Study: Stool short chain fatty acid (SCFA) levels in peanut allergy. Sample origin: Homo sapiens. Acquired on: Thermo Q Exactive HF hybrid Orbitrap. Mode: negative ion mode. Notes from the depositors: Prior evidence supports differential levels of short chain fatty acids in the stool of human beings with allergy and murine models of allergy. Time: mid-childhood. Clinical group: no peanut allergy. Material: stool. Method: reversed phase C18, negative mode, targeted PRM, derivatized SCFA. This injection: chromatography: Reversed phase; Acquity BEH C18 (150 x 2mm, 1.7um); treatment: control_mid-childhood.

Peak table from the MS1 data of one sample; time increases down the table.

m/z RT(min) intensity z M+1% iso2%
307.8561 8.84 4.4e3 - - -
184.8890 8.84 4.0e3 - - -
363.7739 8.84 2.4e4 - - -
233.9663 8.84 6.0e3 - - -
185.0060 8.84 4.4e3 - - -
441.1622 8.84 3.8e3 - - -
365.7713 8.84 1.3e4 - - -
494.7839 8.84 5.6e3 - - -
361.7762 8.85 1.6e4 - - -
181.9732 8.85 8.8e3 - - -
492.7860 8.85 4.6e3 - - -
329.1430 8.85 4.1e3 - - -
186.9136 8.85 3.6e3 - - -
267.8730 8.85 1.7e4 - - -
271.1552 8.85 3.8e3 - - -
420.8597 8.87 3.6e3 - - -
483.3328 8.87 4.6e3 - - -
180.8122 8.87 3.8e3 - - -
456.2257 8.87 3.8e3 - - -
208.9604 8.87 3.7e3 - - -
218.9700 8.87 3.6e3 - - -
237.9073 8.88 3.7e3 - - -
327.1273 8.88 1.4e4 - - -
343.1222 8.88 8.5e3 - - -
158.8921 8.88 3.8e3 - - -
209.9185 8.88 5.4e3 - - -
257.1395 8.88 5.3e3 - - -
357.1379 8.89 1.9e4 1 16 -
157.8714 8.89 6.9e3 - - -
472.1587 8.89 6.6e3 - - -
227.1285 8.89 6.0e3 - - -
154.9730 8.89 5.2e3 - - -
173.1176 8.89 4.7e3 - - -
354.8957 8.89 4.3e3 - - -
181.0440 8.89 4.0e3 - - -
390.9016 8.89 3.8e3 - - -
225.9153 8.89 5.6e3 - - -
341.9056 8.89 4.0e3 - - -
294.1097 8.90 1.1e4 - - -
171.8312 8.90 4.9e3 - - -
290.8985 8.90 4.3e3 - - -
195.9240 8.90 3.6e3 - - -
307.1049 8.91 4.3e3 - - -
161.8931 8.91 3.7e3 - - -
324.9426 8.91 4.0e3 - - -
205.8392 8.92 1.2e4 - - -
235.9899 8.92 9.6e3 - - -
157.8714 8.92 8.0e3 - - -
174.9961 8.92 6.6e3 - - -
392.8695 8.92 3.9e3 - - -
159.1017 8.92 7.1e3 - - -
385.9390 8.92 6.1e3 - - -
365.8890 8.92 4.8e3 - - -
445.8316 8.92 4.6e3 - - -
343.8936 8.92 3.8e3 - - -
200.9190 8.93 7.4e3 - - -
290.8985 8.94 3.8e3 - - -
254.8920 8.94 3.7e3 - - -
314.1514 8.94 5.9e3 - - -
262.8512 8.94 4.8e3 - - -
377.8670 8.94 4.0e3 - - -
209.8333 8.94 3.8e3 - - -
226.9004 8.95 4.0e3 - - -
336.8906 8.95 3.7e3 - - -
171.1018 8.96 3.9e3 - - -
219.9228 8.96 9.1e3 - - -
235.8631 8.96 7.9e3 - - -
402.1185 8.96 5.4e3 - - -
256.8463 8.96 5.0e3 - - -
221.9205 8.96 4.9e3 - - -
174.9972 8.96 5.0e3 - - -
180.9228 8.96 3.9e3 - - -
469.1089 8.97 1.8e4 1 21 -
324.1725 8.97 1.4e4 - - -
498.0122 8.97 8.3e3 - - -
180.0295 8.97 5.2e3 - - -
170.8324 8.97 4.0e3 - - -
313.1116 8.97 4.8e3 - - -
231.8710 8.97 3.9e3 - - -
230.8996 8.98 6.3e3 - - -
361.2022 8.98 3.6e3 - - -
387.1146 8.98 3.6e3 - - -
237.1105 8.99 1.9e4 - - -
293.8849 8.99 1.1e4 - - -
358.1776 8.99 4.8e3 - - -
268.8684 8.99 3.6e3 - - -
229.1078 8.99 3.9e3 - - -
157.8713 8.99 6.3e3 - - -
366.8747 8.99 3.7e3 - - -
372.1569 9.00 3.7e3 - - -
235.9902 9.00 8.7e3 - - -
355.8618 9.00 3.9e3 - - -
305.0983 9.00 3.9e3 - - -
154.9318 9.00 3.8e3 - - -
375.8442 9.00 3.8e3 - - -
263.8894 9.00 3.7e3 - - -
319.1410 9.01 5.6e3 - - -
294.9854 9.01 3.8e3 - - -
345.2283 9.01 6.2e3 - - -
209.8333 9.01 3.9e3 - - -
266.1147 9.02 5.2e3 - - -
171.8311 9.02 4.7e3 - - -
355.1222 9.02 4.0e3 - - -
213.0148 9.02 1.7e4 - - -
404.1213 9.02 5.0e3 - - -
167.8358 9.03 1.5e4 - - -
344.1444 9.03 8.4e3 - - -
311.8519 9.03 3.9e3 - - -
208.9604 9.03 3.8e3 - - -
409.1131 9.03 3.7e3 - - -
455.1186 9.03 9.9e3 - - -
342.1462 9.04 6.7e3 - - -
332.9321 9.04 3.9e3 - - -
409.1303 9.04 3.6e3 - - -
157.0496 9.04 6.2e3 - - -
382.0692 9.04 5.8e3 - - -
255.8220 9.04 5.5e3 - - -
156.9243 9.04 3.7e3 - - -
299.1491 9.05 5.8e3 - - -
157.8714 9.05 5.3e3 - - -
386.8625 9.05 5.5e3 - - -
321.9115 9.05 3.7e3 - - -
469.1112 9.06 5.0e3 - - -
331.0719 9.06 4.2e3 - - -
492.8057 9.06 4.2e3 - - -
377.8670 9.06 3.6e3 - - -
157.8709 9.07 5.5e3 - - -
311.0961 9.08 6.7e3 - - -
173.1175 9.08 3.9e3 - - -
261.9197 9.08 3.7e3 - - -
463.8959 9.08 3.6e3 - - -
420.8413 9.09 1.6e4 - - -
388.8788 9.09 6.5e3 - - -
171.8312 9.09 4.6e3 - - -
387.1063 9.10 5.0e3 - - -
257.8191 9.10 4.0e3 - - -
189.9205 9.10 9.1e3 - - -
312.1721 9.11 1.5e4 - - -
235.9895 9.11 9.2e3 - - -
181.0155 9.11 4.8e3 - - -
210.9831 9.11 4.2e3 - - -
401.1215 9.11 2.0e4 1 24 -
327.1273 9.11 9.6e3 - - -
280.8983 9.11 9.6e3 - - -
176.8833 9.11 6.9e3 - - -
174.9961 9.11 5.9e3 - - -
358.1776 9.11 5.0e3 - - -
307.8749 9.12 5.9e3 - - -
365.8890 9.12 4.6e3 - - -
169.8328 9.12 1.1e4 - - -
296.9976 9.12 5.4e3 - - -
184.0073 9.13 3.8e3 - - -
163.8965 9.13 1.0e4 - - -
296.8902 9.13 8.4e3 - - -
470.1429 9.13 7.8e3 - - -
397.8259 9.13 4.4e3 - - -
159.8859 9.13 3.6e3 - - -
357.1743 9.14 2.1e4 - - -
442.1481 9.14 7.7e3 - - -
253.1081 9.14 4.4e3 - - -
308.1563 9.14 2.5e4 1 17 -
344.0489 9.14 1.0e4 - - -
246.1575 9.14 7.0e3 - - -
267.8480 9.14 5.8e3 - - -
342.8728 9.14 3.8e3 - - -
356.9241 9.14 3.7e3 - - -
342.0512 9.15 1.4e4 - - -
291.1662 9.15 7.3e3 - - -
157.8715 9.15 5.6e3 - - -
318.9521 9.15 3.8e3 - - -
304.9175 9.15 6.3e3 - - -
285.9736 9.15 5.5e3 - - -
307.1500 9.15 4.0e3 - - -
280.1309 9.15 3.8e3 - - -
207.9755 9.15 3.7e3 - - -
358.1473 9.16 6.6e3 - - -
243.1478 9.16 8.6e3 - - -
387.1145 9.16 4.2e3 - - -
174.9256 9.16 3.9e3 - - -
181.0157 9.17 5.1e3 - - -
438.1688 9.17 4.5e3 - - -
160.9145 9.17 3.8e3 - - -
344.9790 9.17 5.6e3 - - -
222.0517 9.17 3.9e3 - - -
325.1116 9.17 1.1e4 - - -
157.8714 9.17 7.5e3 - - -
352.8722 9.17 4.4e3 - - -
356.8878 9.17 4.2e3 - - -
355.8618 9.17 4.0e3 - - -
324.1757 9.18 2.2e4 - - -
236.1667 9.18 7.9e3 - - -
451.1142 9.18 6.3e3 - - -
257.9085 9.18 3.8e3 - - -
186.9136 9.18 3.7e3 - - -
462.8795 9.19 4.0e3 - - -
213.9106 9.19 5.6e3 - - -
166.9259 9.19 4.5e3 - - -
196.9213 9.19 9.5e3 - - -
307.8749 9.19 4.4e3 - - -
322.8931 9.19 4.2e3 - - -
246.8863 9.20 1.5e4 - - -
389.1445 9.20 5.3e3 - - -
357.1333 9.20 5.0e3 - - -
341.1792 9.20 5.0e3 - - -
152.0343 9.20 4.9e3 - - -
390.8745 9.20 4.6e3 - - -
340.0247 9.20 4.1e3 - - -
165.8935 9.20 3.7e3 - - -
336.9902 9.20 1.2e4 - - -
435.1499 9.20 1.2e4 - - -
381.0266 9.20 1.0e4 - - -
174.9964 9.20 6.1e3 - - -
384.1526 9.20 5.6e3 - - -
389.8916 9.20 3.8e3 - - -
338.0295 9.21 1.1e4 - - -
354.0400 9.21 1.0e4 - - -
334.0811 9.21 6.4e3 - - -
408.2240 9.21 4.6e3 - - -
304.0914 9.21 2.6e4 - - -
449.0141 9.21 1.6e4 - - -
339.1998 9.21 1.3e4 - - -
334.0029 9.21 1.1e4 - - -
336.0007 9.21 7.0e3 - - -
343.0234 9.21 6.8e3 - - -
273.0778 9.21 4.8e3 - - -
334.0716 9.21 4.5e3 - - -
339.1635 9.21 4.0e3 - - -
311.1323 9.22 2.6e4 - - -
326.1877 9.22 2.0e4 - - -
160.9345 9.22 8.2e3 - - -
246.9362 9.22 6.4e3 - - -
310.8621 9.22 5.9e3 - - -
228.9025 9.22 1.1e4 - - -
393.1719 9.22 1.0e4 - - -
370.8865 9.22 7.7e3 - - -
401.8852 9.22 7.4e3 - - -
359.8711 9.22 6.3e3 - - -
355.1222 9.22 5.9e3 - - -
296.9974 9.23 1.2e4 - - -
329.8385 9.23 1.1e4 - - -
154.9895 9.23 6.1e3 - - -
482.2721 9.23 1.8e4 - - -
266.9101 9.23 8.3e3 - - -
313.1656 9.24 2.6e4 - - -
320.8908 9.24 1.9e4 - - -
392.1829 9.25 2.4e4 - - -
420.0675 9.25 2.5e4 - - -
337.0571 9.25 2.3e4 - - -
199.0064 9.25 2.2e4 - - -
388.0878 9.25 1.8e4 - - -
317.9513 9.26 1.9e4 - - -
299.9191 9.27 2.4e4 - - -
321.1764 9.27 2.0e4 - - -
212.8814 9.27 1.7e4 - - -
284.1313 9.27 2.6e4 - - -
370.0253 9.27 2.4e4 - - -
456.0753 9.27 2.3e4 - - -
309.1538 9.27 2.2e4 - - -
232.7637 9.27 1.9e4 - - -
448.0417 9.27 1.9e4 - - -
292.1630 9.27 1.8e4 - - -
224.9989 9.27 1.6e4 - - -
355.0862 9.28 2.4e4 - - -
362.0904 9.28 2.3e4 - - -
375.8779 9.28 2.1e4 - - -
151.0390 9.28 1.7e4 - - -
345.0515 9.29 2.4e4 - - -
278.1182 9.29 2.2e4 - - -
362.9409 9.30 2.1e4 - - -
185.9154 9.30 2.0e4 - - -
403.8782 9.30 1.5e4 - - -
306.1436 9.30 2.6e4 - - -
271.9211 9.31 2.1e4 - - -
482.2721 9.32 2.3e4 - - -
356.1347 9.32 2.0e4 - - -
254.9168 9.32 1.5e4 - - -
211.0971 9.32 1.5e4 - - -
442.8941 9.32 1.4e4 - - -
174.9961 9.32 6.7e3 - - -
240.9285 9.32 2.3e4 - - -
232.9144 9.32 2.3e4 - - -
226.1102 9.32 1.8e4 - - -
298.1563 9.32 1.2e4 - - -
222.9153 9.32 6.2e3 - - -
221.9025 9.33 7.2e3 - - -
215.1284 9.33 1.2e4 - - -
282.9496 9.33 8.9e3 - - -
213.0148 9.33 6.7e3 - - -
283.1129 9.33 6.6e3 - - -
273.0842 9.33 2.6e4 - - -
252.9161 9.33 1.8e4 - - -
399.9198 9.33 1.2e4 - - -
223.0914 9.33 1.0e4 - - -
235.8614 9.33 9.5e3 - - -
244.2230 9.33 7.6e3 - - -
325.1115 9.33 6.3e3 - - -
305.0949 9.33 6.0e3 - - -
342.8728 9.33 5.5e3 - - -
388.8588 9.33 4.5e3 - - -
207.8776 9.33 4.4e3 - - -
157.0496 9.34 7.3e3 - - -
264.9090 9.34 7.3e3 - - -
341.1792 9.34 6.4e3 - - -
172.0971 9.34 5.9e3 - - -
159.8929 9.34 5.6e3 - - -
267.8479 9.34 5.4e3 - - -
340.0246 9.34 4.8e3 - - -
354.0399 9.34 1.2e4 - - -
368.8896 9.34 1.2e4 - - -
433.0935 9.34 1.1e4 - - -
209.9349 9.34 1.0e4 - - -
199.8989 9.34 8.3e3 - - -
424.8183 9.34 7.7e3 - - -
152.0343 9.34 5.9e3 - - -
268.8685 9.34 4.2e3 - - -
257.8191 9.34 4.2e3 - - -
244.9477 9.34 4.2e3 - - -
296.9503 9.34 3.6e3 - - -
449.0140 9.35 1.9e4 - - -
361.8723 9.35 1.5e4 - - -
296.8902 9.35 1.1e4 - - -
338.0294 9.35 1.0e4 - - -
334.0029 9.35 9.4e3 - - -
325.8622 9.35 9.2e3 - - -
227.0922 9.35 8.9e3 - - -
334.0811 9.35 8.3e3 - - -
392.1830 9.35 7.9e3 - - -
343.0235 9.35 7.4e3 - - -
336.0005 9.35 7.3e3 - - -
157.8714 9.35 7.2e3 - - -
361.2023 9.35 6.3e3 - - -
386.2397 9.35 6.1e3 - - -
339.1425 9.35 5.9e3 - - -
393.8494 9.35 5.5e3 - - -
314.8507 9.35 5.1e3 - - -
334.0715 9.35 4.2e3 - - -
154.9318 9.35 4.1e3 - - -
336.9900 9.35 9.6e3 - - -
200.9327 9.35 4.7e3 - - -
226.1526 9.35 4.6e3 - - -
369.8609 9.35 4.4e3 - - -
361.1294 9.35 4.3e3 - - -
420.8598 9.35 3.9e3 - - -
238.1109 9.36 2.5e4 - - -
253.9549 9.36 1.8e4 - - -
196.9463 9.36 1.7e4 - - -
381.0266 9.36 1.4e4 - - -
300.1030 9.36 1.3e4 - - -
339.9084 9.36 7.2e3 - - -
311.8335 9.36 6.9e3 - - -
427.8584 9.36 5.7e3 - - -
202.9178 9.36 5.4e3 - - -
308.1253 9.36 5.4e3 - - -
227.5411 9.36 4.9e3 - - -
178.8146 9.36 1.5e4 - - -
199.9207 9.36 1.2e4 - - -
315.1239 9.36 1.2e4 - - -
241.8823 9.36 1.2e4 - - -
266.9239 9.36 6.9e3 - - -
273.1708 9.37 7.2e3 - - -
291.8837 9.37 6.1e3 - - -
174.9963 9.37 6.1e3 - - -
188.9324 9.37 5.8e3 - - -
324.1757 9.37 4.8e3 - - -
183.9124 9.37 4.3e3 - - -
207.9840 9.37 4.3e3 - - -
335.9956 9.37 4.2e3 - - -
337.8888 9.37 4.0e3 - - -
153.9323 9.37 8.0e3 - - -
310.8621 9.37 6.8e3 - - -
180.8989 9.37 6.7e3 - - -
166.0137 9.37 5.4e3 - - -
181.0156 9.37 5.1e3 - - -
417.9251 9.37 4.9e3 - - -
351.9007 9.37 4.4e3 - - -
315.8332 9.37 4.3e3 - - -
267.9087 9.38 9.5e3 - - -
226.9272 9.38 7.4e3 - - -
271.1552 9.38 6.2e3 - - -
322.9137 9.38 5.6e3 - - -
309.8700 9.38 5.3e3 - - -
210.9831 9.38 4.1e3 - - -
274.9603 9.38 4.0e3 - - -
327.9739 9.38 1.2e4 - - -
154.9226 9.38 1.1e4 - - -
255.8220 9.38 3.9e3 - - -
228.9026 9.38 1.0e4 - - -
309.8564 9.38 9.1e3 - - -
287.9055 9.38 7.7e3 - - -
363.8694 9.38 4.9e3 - - -
187.8881 9.38 4.2e3 - - -
185.0061 9.38 4.1e3 - - -
355.8616 9.38 3.8e3 - - -
157.8713 9.39 6.6e3 - - -
236.1692 9.39 4.5e3 - - -
228.9938 9.39 4.4e3 - - -
420.8413 9.39 1.5e4 - - -
217.9277 9.39 1.4e4 - - -
241.8919 9.39 1.4e4 - - -
265.8899 9.39 8.8e3 - - -
